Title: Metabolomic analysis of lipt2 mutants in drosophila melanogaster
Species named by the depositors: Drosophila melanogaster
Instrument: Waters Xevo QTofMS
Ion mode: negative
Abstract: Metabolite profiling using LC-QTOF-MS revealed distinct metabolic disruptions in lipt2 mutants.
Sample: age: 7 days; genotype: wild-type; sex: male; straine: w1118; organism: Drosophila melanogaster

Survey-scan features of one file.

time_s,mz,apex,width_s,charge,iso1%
1021,141.224,2.7e2,2,-,-
1021,142.021,2.4e2,3,-,-
1021,373.009,2.3e2,2,-,-
1021,209.004,2.0e2,3,-,-
1021,143.022,6.8e1,4,-,-
1021,620.980,4.1e1,2,-,-
1021,102.958,4.0e1,4,-,-
1022,223.018,5.3e2,3,-,-
1022,403.000,3.7e2,3,-,-
1022,485.006,2.2e2,3,-,-
1022,500.977,2.0e2,3,-,-
1022,306.982,1.8e2,4,-,-
1022,486.968,1.4e2,4,-,-
1022,568.966,9.5e1,3,-,-
1022,156.990,7.2e2,5,1,5
1022,418.973,2.3e2,3,-,-
1022,238.994,2.0e2,3,-,-
1022,336.970,1.6e2,3,-,-
1022,516.951,1.1e2,3,-,-
1022,598.956,1.1e2,3,-,-
1022,532.922,4.1e1,4,-,-
1022,712.902,3.5e1,4,-,-
1022,780.913,3.4e1,4,-,-
1023,142.974,1.8e2,5,-,-
1023,224.976,6.1e1,3,-,-
1024,406.932,4.6e1,3,-,-
1025,128.957,5.5e1,3,-,-
1025,173.103,3.5e1,3,-,-
1026,314.981,5.6e1,4,-,-
1026,284.990,5.1e1,5,-,-
1027,217.001,1.2e3,6,1,8
1027,202.986,7.3e2,6,1,7
1027,187.010,7.4e1,4,-,-
1027,472.967,4.2e1,9,-,-
1027,220.998,3.9e1,6,-,-
1027,359.013,3.6e1,4,-,-
1027,300.964,3.2e1,5,-,-
1027,374.992,3.5e2,5,-,-
1027,360.976,2.9e2,5,-,-
1027,188.971,2.2e2,8,-,-
1027,346.961,1.4e2,5,-,-
1027,532.980,1.0e2,4,-,-
1027,616.942,4.4e1,5,-,-
1027,345.000,4.3e1,4,-,-
1028,174.958,5.3e1,11,-,-
1028,389.962,4.3e1,5,-,-
1029,384.944,4.0e1,9,-,-
1031,228.949,4.0e1,4,1,26
1033,231.977,1.5e2,11,-,-
1033,173.972,7.3e1,8,-,-
1034,217.962,9.5e1,6,-,-
1034,203.946,3.9e1,4,-,-
1036,182.963,2.1e2,11,-,-
1036,168.947,9.1e1,10,-,-
1036,243.967,4.8e1,9,-,-
1036,212.935,4.6e1,8,-,-
1036,124.957,4.2e1,10,-,-
1036,230.948,4.1e1,5,-,-
1036,126.957,3.3e1,10,-,-
1037,240.969,3.8e2,18,1,10
1037,184.959,1.3e2,13,1,17
1037,170.947,4.7e1,9,1,22
1038,244.966,1.4e2,15,-,-
1038,226.952,1.2e2,10,1,9
1039,230.951,5.5e1,7,-,-
1039,216.927,5.2e1,20,-,-
1046,142.975,4.2e1,8,-,-
1046,243.963,3.5e1,8,-,-
1052,182.962,5.3e1,11,-,-
1052,231.976,3.2e1,15,-,-
1053,181.071,3.5e1,15,-,-
1080,221.022,4.0e1,8,-,-
1082,181.070,3.9e1,24,-,-
1088,156.990,1.7e2,64,-,-
1088,142.974,6.1e1,83,-,-
1088,240.970,5.3e1,5,-,-
1097,181.072,4.5e1,16,-,-
1101,127.000,6.0e1,84,-,-
1101,240.970,3.6e1,6,-,-
1102,181.070,5.6e1,29,-,-
1111,141.016,1.6e2,76,-,-
1118,217.005,4.9e1,5,-,-
1123,217.002,3.9e1,7,-,-
1127,132.947,3.5e1,9,-,-
1138,156.988,7.6e1,5,-,-
1143,170.834,3.8e1,28,-,-
1146,92.928,3.7e1,58,-,-
1152,116.973,3.2e1,20,-,-
1153,116.928,9.4e1,89,-,-
1153,110.900,6.3e1,41,-,-
1153,72.944,3.4e1,26,-,-
1155,108.903,7.4e1,55,-,-
1155,217.048,3.3e1,4,-,-
1158,172.830,3.1e1,13,-,-
1168,132.947,3.5e1,15,-,-
1185,217.004,3.8e1,9,-,-
1186,142.977,4.3e1,12,-,-
1186,142.974,4.4e1,22,-,-
